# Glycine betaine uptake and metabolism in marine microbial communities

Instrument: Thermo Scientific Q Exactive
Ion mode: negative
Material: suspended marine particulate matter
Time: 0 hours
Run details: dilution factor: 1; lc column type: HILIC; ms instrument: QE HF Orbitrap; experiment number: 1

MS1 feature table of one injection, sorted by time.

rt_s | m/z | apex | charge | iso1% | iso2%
251 | 227.855 | 2.1e5 | - | - | -
252 | 111.019 | 1.4e5 | - | - | -
252 | 116.029 | 1.2e5 | - | - | -
253 | 65.013 | 9.6e5 | - | - | -
254 | 61.027 | 3.6e5 | - | - | -
254 | 60.980 | 3.3e5 | - | - | -
255 | 61.017 | 7.1e5 | - | - | -
255 | 72.008 | 1.6e5 | - | - | -
256 | 132.056 | 6.7e5 | - | - | -
256 | 145.051 | 4.3e5 | - | - | -
257 | 63.999 | 1.8e5 | - | - | -
259 | 96.959 | 2.7e5 | - | - | -
262 | 60.957 | 3.0e5 | - | - | -
262 | 188.939 | 1.5e5 | - | - | -
262 | 214.079 | 1.3e5 | - | - | -
262 | 102.055 | 1.2e5 | - | - | -
262 | 239.113 | 9.0e4 | - | - | -
263 | 71.013 | 1.1e6 | - | - | -
263 | 61.037 | 1.8e5 | - | - | -
263 | 74.023 | 1.0e5 | - | - | -
265 | 239.140 | 1.2e5 | - | - | -
266 | 311.169 | 1.9e5 | - | - | -
266 | 122.966 | 9.5e4 | - | - | -
267 | 96.976 | 1.2e5 | - | - | -
267 | 141.000 | 8.9e4 | - | - | -
267 | 205.159 | 2.4e5 | - | - | -
267 | 560.876 | 2.2e5 | - | - | -
267 | 80.010 | 1.8e5 | - | - | -
267 | 95.024 | 1.3e5 | - | - | -
267 | 92.049 | 1.3e5 | - | - | -
271 | 91.029 | 7.3e5 | - | - | -
271 | 114.935 | 5.8e5 | - | - | -
271 | 107.024 | 1.7e5 | - | - | -
271 | 87.008 | 1.5e5 | - | - | -
271 | 87.019 | 1.3e5 | - | - | -
271 | 157.011 | 1.2e5 | - | - | -
271 | 146.035 | 1.1e5 | - | - | -
272 | 60.957 | 3.6e5 | - | - | -
272 | 281.248 | 1.2e5 | - | - | -
273 | 325.184 | 1.5e5 | - | - | -
274 | 61.002 | 6.6e5 | - | - | -
275 | 336.327 | 1.0e5 | - | - | -
275 | 96.008 | 8.2e4 | - | - | -
277 | 60.869 | 6.7e5 | - | - | -
277 | 138.019 | 1.4e5 | - | - | -
278 | 228.932 | 1.6e5 | - | - | -
278 | 92.049 | 1.5e5 | - | - | -
279 | 131.070 | 1.1e5 | - | - | -
280 | 121.051 | 8.3e5 | - | - | -
280 | 148.051 | 7.5e5 | - | - | -
280 | 163.062 | 6.8e5 | - | - | -
280 | 120.056 | 6.4e5 | - | - | -
280 | 68.013 | 6.1e5 | - | - | -
280 | 105.045 | 5.7e5 | - | - | -
280 | 130.040 | 5.3e5 | - | - | -
280 | 150.066 | 5.1e5 | - | - | -
280 | 123.055 | 4.9e5 | - | - | -
280 | 134.035 | 4.9e5 | - | - | -
280 | 186.078 | 4.9e5 | - | - | -
280 | 81.045 | 4.8e5 | - | - | -
280 | 159.067 | 4.8e5 | - | - | -
280 | 147.067 | 4.8e5 | - | - | -
280 | 118.040 | 4.8e5 | - | - | -
280 | 131.035 | 4.6e5 | - | - | -
280 | 123.066 | 4.0e5 | - | - | -
280 | 198.078 | 3.8e5 | - | - | -
280 | 175.062 | 3.8e5 | - | - | -
280 | 134.071 | 3.6e5 | - | - | -
280 | 110.035 | 3.4e5 | - | - | -
280 | 124.050 | 3.4e5 | - | - | -
280 | 111.055 | 3.3e5 | - | - | -
280 | 177.077 | 3.2e5 | - | - | -
280 | 122.035 | 3.2e5 | - | - | -
280 | 95.024 | 3.0e5 | - | - | -
280 | 96.055 | 2.8e5 | - | - | -
280 | 138.066 | 2.6e5 | - | - | -
280 | 149.046 | 2.3e5 | - | - | -
280 | 146.071 | 2.2e5 | - | - | -
280 | 162.066 | 2.2e5 | - | - | -
280 | 161.082 | 2.1e5 | - | - | -
280 | 172.062 | 2.1e5 | - | - | -
280 | 187.062 | 1.9e5 | - | - | -
280 | 102.055 | 1.3e5 | - | - | -
281 | 166.053 | 1.0e6 | - | - | -
281 | 61.027 | 3.6e5 | - | - | -
281 | 178.080 | 2.7e5 | - | - | -
282 | 133.051 | 5.7e5 | - | - | -
282 | 171.067 | 5.7e5 | - | - | -
282 | 157.051 | 4.5e5 | - | - | -
282 | 173.082 | 2.7e5 | - | - | -
282 | 189.077 | 2.7e5 | - | - | -
282 | 144.056 | 1.9e5 | - | - | -
282 | 185.082 | 1.2e5 | - | - | -
282 | 137.034 | 1.1e5 | - | - | -
282 | 80.010 | 1.5e5 | - | - | -
284 | 82.029 | 6.1e5 | - | - | -
284 | 99.019 | 5.2e5 | - | - | -
284 | 136.050 | 5.2e5 | - | - | -
284 | 107.024 | 3.6e5 | - | - | -
284 | 97.039 | 2.8e5 | - | - | -
284 | 65.997 | 2.3e5 | - | - | -
284 | 90.008 | 2.3e5 | - | - | -
284 | 93.008 | 1.5e5 | - | - | -
284 | 213.088 | 1.4e5 | - | - | -
284 | 100.003 | 1.0e5 | - | - | -
284 | 128.034 | 9.8e4 | - | - | -
285 | 164.034 | 2.4e5 | - | - | -
285 | 138.019 | 1.1e5 | - | - | -
287 | 194.905 | 3.0e5 | - | - | -
287 | 61.037 | 1.9e5 | - | - | -
288 | 180.093 | 4.3e5 | - | - | -
288 | 214.080 | 2.0e5 | - | - | -
288 | 146.965 | 1.6e5 | - | - | -
289 | 61.005 | 2.7e5 | - | - | -
290 | 96.959 | 1.5e5 | - | - | -
290 | 141.000 | 1.4e5 | - | - | -
291 | 60.869 | 7.8e5 | - | - | -
291 | 120.055 | 4.4e5 | - | - | -
292 | 61.017 | 9.5e5 | - | - | -
292 | 227.849 | 2.3e5 | - | - | -
293 | 114.935 | 6.2e5 | - | - | -
294 | 88.003 | 1.4e5 | - | - | -
294 | 115.039 | 1.2e5 | - | - | -
295 | 186.078 | 3.3e5 | - | - | -
295 | 131.035 | 3.1e5 | - | - | -
295 | 157.051 | 2.5e5 | - | - | -
295 | 96.976 | 1.8e5 | - | - | -
295 | 107.024 | 1.7e5 | - | - | -
296 | 93.000 | 7.7e5 | - | - | -
296 | 227.851 | 2.0e5 | - | - | -
297 | 82.040 | 9.4e5 | - | - | -
297 | 132.056 | 8.7e5 | - | - | -
297 | 65.013 | 8.3e5 | - | - | -
297 | 91.029 | 8.0e5 | - | - | -
297 | 92.024 | 5.9e5 | - | - | -
297 | 81.044 | 4.3e5 | - | - | -
297 | 82.029 | 4.1e5 | - | - | -
297 | 123.055 | 3.9e5 | - | - | -
297 | 121.051 | 3.8e5 | - | - | -
297 | 68.013 | 3.8e5 | - | - | -
297 | 171.067 | 3.6e5 | - | - | -
297 | 138.066 | 2.6e5 | - | - | -
297 | 177.077 | 2.3e5 | - | - | -
297 | 65.997 | 2.0e5 | - | - | -
297 | 74.023 | 1.3e5 | - | - | -
297 | 167.057 | 1.2e5 | - | - | -
298 | 145.051 | 5.4e5 | - | - | -
298 | 100.003 | 1.2e5 | - | - | -
298 | 95.983 | 1.0e5 | - | - | -
299 | 325.184 | 1.3e5 | - | - | -
299 | 239.106 | 1.0e5 | - | - | -
300 | 60.869 | 8.0e5 | - | - | -
300 | 60.957 | 3.5e5 | - | - | -
300 | 61.008 | 1.8e5 | - | - | -
300 | 80.010 | 1.5e5 | - | - | -
302 | 162.959 | 2.0e5 | - | - | -
302 | 138.019 | 1.4e5 | - | - | -
302 | 115.039 | 1.4e5 | - | - | -
304 | 107.035 | 9.1e5 | - | - | -
304 | 132.056 | 7.3e5 | - | - | -
304 | 150.066 | 2.2e5 | - | - | -
304 | 60.979 | 2.1e5 | - | - | -
305 | 61.998 | 2.1e5 | - | - | -
305 | 63.999 | 1.5e5 | - | - | -
307 | 239.113 | 9.2e4 | - | - | -
308 | 96.959 | 1.9e5 | - | - | -
308 | 141.000 | 9.9e4 | - | - | -
309 | 100.039 | 1.5e5 | - | - | -
310 | 61.037 | 2.0e5 | - | - | -
311 | 107.043 | 2.7e5 | - | - | -
311 | 61.005 | 1.7e5 | - | - | -
311 | 171.067 | 1.7e5 | - | - | -
311 | 147.066 | 1.4e5 | - | - | -
311 | 92.024 | 1.7e5 | - | - | -
311 | 133.051 | 1.6e5 | - | - | -
312 | 99.019 | 1.9e5 | - | - | -
313 | 61.017 | 8.0e5 | - | - | -
313 | 261.096 | 4.3e5 | - | - | -
313 | 325.184 | 1.5e5 | - | - | -
314 | 60.869 | 6.7e5 | - | - | -
314 | 61.008 | 1.7e5 | - | - | -
317 | 68.013 | 1.8e5 | - | - | -
319 | 63.999 | 1.8e5 | - | - | -
319 | 123.901 | 1.4e5 | - | - | -
320 | 152.001 | 1.9e5 | - | - | -
321 | 60.974 | 1.5e5 | - | - | -
322 | 60.978 | 2.4e5 | - | - | -
322 | 138.019 | 1.8e5 | - | - | -
323 | 134.046 | 1.0e6 | - | - | -
323 | 61.027 | 3.6e5 | - | - | -
323 | 87.019 | 9.4e4 | - | - | -
323 | 114.935 | 5.6e5 | - | - | -
324 | 80.010 | 1.7e5 | - | - | -
325 | 60.869 | 7.9e5 | - | - | -
325 | 72.008 | 1.8e5 | - | - | -
325 | 141.000 | 1.2e5 | - | - | -
327 | 92.024 | 7.9e5 | - | - | -
327 | 163.061 | 5.9e5 | - | - | -
327 | 136.050 | 5.1e5 | - | - | -
327 | 105.045 | 4.5e5 | - | - | -
328 | 88.003 | 1.5e5 | - | - | -
329 | 89.023 | 7.7e5 | - | - | -
330 | 199.036 | 1.9e5 | - | - | -
330 | 311.169 | 1.5e5 | - | - | -
330 | 90.970 | 9.9e4 | - | - | -
331 | 145.051 | 8.1e5 | - | - | -
331 | 120.056 | 7.2e5 | - | - | -
331 | 121.051 | 6.2e5 | - | - | -
331 | 82.029 | 5.3e5 | - | - | -
331 | 150.066 | 3.9e5 | - | - | -
331 | 138.066 | 3.3e5 | - | - | -
331 | 124.050 | 2.9e5 | - | - | -
331 | 162.066 | 2.7e5 | - | - | -
331 | 114.018 | 2.3e5 | - | - | -
331 | 61.006 | 1.9e5 | - | - | -
331 | 239.140 | 1.4e5 | - | - | -
331 | 80.916 | 1.0e5 | - | - | -
331 | 87.007 | 8.9e4 | - | - | -
333 | 100.039 | 1.3e5 | - | - | -
334 | 228.931 | 1.9e5 | - | - | -
334 | 153.686 | 1.4e5 | - | - | -
335 | 60.869 | 6.7e5 | - | - | -
335 | 154.086 | 1.8e5 | - | - | -
335 | 225.089 | 1.4e5 | - | - | -
336 | 65.013 | 9.7e5 | - | - | -
336 | 92.024 | 6.9e5 | - | - | -
336 | 123.055 | 3.1e5 | - | - | -
336 | 172.957 | 1.8e5 | - | - | -
336 | 112.998 | 1.8e5 | - | - | -
337 | 120.056 | 5.6e5 | - | - | -
337 | 157.051 | 3.6e5 | - | - | -
340 | 114.935 | 6.2e5 | - | - | -
340 | 128.034 | 8.9e4 | - | - | -
342 | 121.051 | 1.1e6 | - | - | -
342 | 136.050 | 1.0e6 | - | - | -
342 | 120.055 | 1.0e6 | - | - | -
342 | 61.016 | 9.8e5 | - | - | -
342 | 131.035 | 8.8e5 | - | - | -
342 | 68.013 | 8.5e5 | - | - | -
342 | 163.061 | 8.5e5 | - | - | -
342 | 105.045 | 8.2e5 | - | - | -
342 | 130.040 | 8.2e5 | - | - | -
342 | 133.051 | 8.1e5 | - | - | -
342 | 186.078 | 8.1e5 | - | - | -
342 | 159.067 | 8.0e5 | - | - | -
342 | 171.067 | 8.0e5 | - | - | -
342 | 148.051 | 7.6e5 | - | - | -
342 | 82.029 | 7.4e5 | - | - | -
342 | 118.040 | 6.9e5 | - | - | -
342 | 147.067 | 6.8e5 | - | - | -
342 | 110.035 | 6.5e5 | - | - | -
342 | 150.066 | 6.3e5 | - | - | -
342 | 134.035 | 6.3e5 | - | - | -
342 | 123.055 | 6.0e5 | - | - | -
342 | 111.055 | 5.5e5 | - | - | -
342 | 81.045 | 5.3e5 | - | - | -
342 | 107.024 | 4.8e5 | - | - | -
342 | 175.062 | 4.7e5 | - | - | -
342 | 177.077 | 4.5e5 | - | - | -
342 | 97.040 | 4.1e5 | - | - | -
342 | 99.019 | 3.7e5 | - | - | -
342 | 173.082 | 3.7e5 | - | - | -
342 | 162.066 | 3.6e5 | - | - | -
342 | 96.055 | 3.5e5 | - | - | -
342 | 189.077 | 2.7e5 | - | - | -
342 | 239.106 | 1.3e5 | - | - | -
343 | 102.055 | 1.7e5 | - | - | -
343 | 114.018 | 1.5e5 | - | - | -
343 | 117.019 | 7.9e4 | - | - | -
344 | 122.966 | 1.4e5 | - | - | -
344 | 115.039 | 1.1e5 | - | - | -
345 | 239.113 | 1.2e5 | - | - | -
346 | 227.847 | 2.1e5 | - | - | -
346 | 281.248 | 9.8e4 | - | - | -
347 | 325.184 | 1.5e5 | - | - | -
347 | 87.008 | 1.2e5 | - | - | -
347 | 146.024 | 1.0e5 | - | - | -
348 | 239.140 | 1.4e5 | - | - | -
349 | 96.976 | 1.9e5 | - | - | -
349 | 95.979 | 2.5e5 | - | - | -
349 | 311.169 | 1.5e5 | - | - | -
349 | 188.939 | 8.8e4 | - | - | -
350 | 227.843 | 1.8e5 | - | - | -
351 | 172.007 | 5.6e5 | - | - | -
351 | 214.080 | 2.0e5 | - | - | -
352 | 60.869 | 6.4e5 | - | - | -
352 | 135.065 | 1.8e5 | - | - | -
353 | 76.969 | 4.2e5 | - | - | -
355 | 132.056 | 1.0e6 | - | - | -
355 | 114.935 | 6.1e5 | - | - | -
355 | 121.051 | 4.0e5 | - | - | -
355 | 560.876 | 1.8e5 | - | - | -
355 | 122.966 | 1.6e5 | - | - | -
358 | 111.019 | 1.9e5 | - | - | -
359 | 172.957 | 2.0e5 | - | - | -
359 | 325.184 | 1.1e5 | - | - | -
361 | 92.049 | 1.6e5 | - | - | -
362 | 116.933 | 3.8e5 | - | - | -
362 | 60.957 | 3.3e5 | - | - | -
363 | 126.997 | 3.7e5 | - | - | -
363 | 80.010 | 1.5e5 | - | - | -
363 | 82.040 | 8.9e5 | - | - | -
363 | 60.869 | 5.6e5 | - | - | -
363 | 163.061 | 3.8e5 | - | - | -
363 | 133.051 | 3.4e5 | - | - | -
363 | 150.066 | 3.1e5 | - | - | -
363 | 148.051 | 3.1e5 | - | - | -
363 | 134.071 | 2.5e5 | - | - | -
364 | 132.056 | 8.8e5 | - | - | -
364 | 145.051 | 5.6e5 | - | - | -
365 | 92.024 | 6.0e5 | - | - | -
365 | 82.029 | 4.8e5 | - | - | -
365 | 136.050 | 4.4e5 | - | - | -
365 | 121.051 | 4.1e5 | - | - | -
365 | 171.067 | 3.3e5 | - | - | -
365 | 159.067 | 3.1e5 | - | - | -
365 | 124.050 | 2.7e5 | - | - | -
365 | 107.024 | 2.1e5 | - | - | -
365 | 198.078 | 2.0e5 | - | - | -
365 | 96.969 | 1.4e5 | - | - | -
367 | 227.201 | 1.7e5 | - | - | -
367 | 243.062 | 1.4e5 | - | - | -
367 | 154.086 | 1.3e5 | - | - | -
367 | 115.039 | 1.3e5 | - | - | -
369 | 60.869 | 7.2e5 | - | - | -
369 | 106.980 | 1.4e5 | - | - | -
370 | 114.935 | 5.6e5 | - | - | -
370 | 61.027 | 3.4e5 | - | - | -
371 | 138.066 | 2.4e5 | - | - | -
371 | 74.023 | 1.6e5 | - | - | -
371 | 97.039 | 1.4e5 | - | - | -
371 | 172.957 | 1.2e5 | - | - | -
372 | 61.017 | 6.7e5 | - | - | -
373 | 130.040 | 1.7e5 | - | - | -
373 | 336.327 | 1.3e5 | - | - | -
374 | 114.935 | 5.7e5 | - | - | -
374 | 61.005 | 2.4e5 | - | - | -
374 | 87.008 | 1.0e5 | - | - | -
374 | 239.107 | 9.1e4 | - | - | -
375 | 126.986 | 3.3e5 | - | - | -
375 | 146.972 | 1.6e5 | - | - | -
375 | 281.249 | 1.2e5 | - | - | -
375 | 164.071 | 1.2e5 | - | - | -
376 | 272.972 | 1.6e5 | - | - | -
377 | 239.112 | 1.1e5 | - | - | -
378 | 126.997 | 7.0e5 | - | - | -
378 | 144.957 | 1.0e5 | - | - | -
380 | 72.008 | 1.4e5 | - | - | -
381 | 82.040 | 1.0e6 | - | - | -
381 | 91.029 | 9.8e5 | - | - | -
381 | 65.013 | 8.9e5 | - | - | -
381 | 92.024 | 8.5e5 | - | - | -
381 | 132.056 | 7.9e5 | - | - | -
381 | 145.051 | 6.2e5 | - | - | -
381 | 82.029 | 5.8e5 | - | - | -
381 | 110.035 | 4.7e5 | - | - | -
381 | 120.056 | 4.6e5 | - | - | -
381 | 111.055 | 4.2e5 | - | - | -
381 | 131.035 | 4.1e5 | - | - | -
381 | 134.035 | 3.9e5 | - | - | -
381 | 157.051 | 3.6e5 | - | - | -
381 | 99.019 | 3.6e5 | - | - | -
381 | 118.040 | 2.9e5 | - | - | -
381 | 159.067 | 2.8e5 | - | - | -
381 | 114.018 | 2.8e5 | - | - | -
381 | 124.050 | 2.5e5 | - | - | -
381 | 122.035 | 2.3e5 | - | - | -
382 | 61.027 | 2.9e5 | - | - | -
382 | 125.994 | 1.9e5 | - | - | -
384 | 87.007 | 1.2e5 | - | - | -
384 | 96.008 | 8.9e4 | - | - | -
385 | 61.017 | 6.6e5 | - | - | -
385 | 96.959 | 1.5e5 | - | - | -
386 | 209.968 | 1.3e5 | - | - | -
386 | 560.875 | 1.3e5 | - | - | -
387 | 186.965 | 1.2e5 | - | - | -
387 | 172.957 | 9.7e4 | - | - | -
388 | 325.184 | 1.1e5 | - | - | -
390 | 61.115 | 8.7e5 | - | - | -
390 | 60.869 | 8.0e5 | - | - | -
390 | 60.967 | 6.1e5 | - | - | -
390 | 164.034 | 2.0e5 | - | - | -
390 | 162.959 | 9.8e4 | - | - | -
391 | 311.169 | 1.7e5 | - | - | -
391 | 144.957 | 1.3e5 | - | - | -
392 | 82.040 | 7.7e5 | - | - | -
392 | 150.066 | 2.8e5 | - | - | -
392 | 87.019 | 1.4e5 | - | - | -
392 | 115.039 | 1.3e5 | - | - | -
395 | 60.869 | 7.9e5 | - | - | -
395 | 126.997 | 4.6e5 | - | - | -
396 | 115.075 | 4.6e5 | - | - | -
396 | 96.959 | 1.3e5 | - | - | -
397 | 114.935 | 6.1e5 | - | - | -
398 | 96.976 | 1.4e5 | - | - | -
400 | 61.016 | 7.9e5 | - | - | -
400 | 132.056 | 6.7e5 | - | - | -
400 | 91.029 | 5.0e5 | - | - | -
400 | 120.056 | 4.9e5 | - | - | -
400 | 133.051 | 2.3e5 | - | - | -
